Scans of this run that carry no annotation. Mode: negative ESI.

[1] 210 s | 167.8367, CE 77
132.8679 100
167.8366 19

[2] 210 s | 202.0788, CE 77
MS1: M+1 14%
51.8628 61
57.8031 48
59.7713 42
65.6151 44
79.7748 39
94.9252 100
97.5006 50
100.2678 60
103.5397 46
107.5676 44
109.5583 45
129.7573 59
134.3785 48
182.0173 44

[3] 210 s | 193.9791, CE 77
61.9885 4
70.9461 100
85.0408 5
87.9726 34
139.0509 3
166.0618 3

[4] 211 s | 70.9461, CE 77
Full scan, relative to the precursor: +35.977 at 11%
40.6658 3
41.0033 7
43.0189 4
56.6251 3
56.9601 3
58.2197 3
58.6983 2
64.7911 2
70.9461 100

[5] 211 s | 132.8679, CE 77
97.9314 1
114.1012 1
115.0040 1
132.8680 100

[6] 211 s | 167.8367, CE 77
132.8680 36
134.0473 20
134.8654 100

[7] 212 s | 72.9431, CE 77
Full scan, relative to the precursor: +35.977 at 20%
43.5196 4
44.9982 18
56.0106 4
62.0830 4
65.1836 4
66.2099 4
72.9432 100

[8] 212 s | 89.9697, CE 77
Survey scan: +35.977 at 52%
43.0190 86
44.0223 70
72.9432 100

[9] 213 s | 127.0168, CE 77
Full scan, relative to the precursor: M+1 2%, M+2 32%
41.9986 100
48.9300 17
55.0191 50
64.0972 17
88.8901 16
125.0253 15
127.0152 43

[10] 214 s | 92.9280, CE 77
50.9250 1
65.0146 2
85.8935 1
92.9281 100

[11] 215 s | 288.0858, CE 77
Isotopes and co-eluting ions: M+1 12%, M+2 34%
61.9883 100
140.0734 17
153.0614 18
233.9245 34

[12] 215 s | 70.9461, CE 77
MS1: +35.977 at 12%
41.0034 12
44.7202 3
48.7382 3
52.5117 3
65.7678 3
70.9461 100

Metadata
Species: Mus musculus
MS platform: Thermo orbitrap exploris 240
Preparation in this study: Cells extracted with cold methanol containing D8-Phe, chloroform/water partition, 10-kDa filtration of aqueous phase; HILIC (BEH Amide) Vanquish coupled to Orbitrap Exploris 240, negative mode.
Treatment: unlabeled BCAA
Genotype: control (empty vector)
Material: differentiated brown adipocytes
This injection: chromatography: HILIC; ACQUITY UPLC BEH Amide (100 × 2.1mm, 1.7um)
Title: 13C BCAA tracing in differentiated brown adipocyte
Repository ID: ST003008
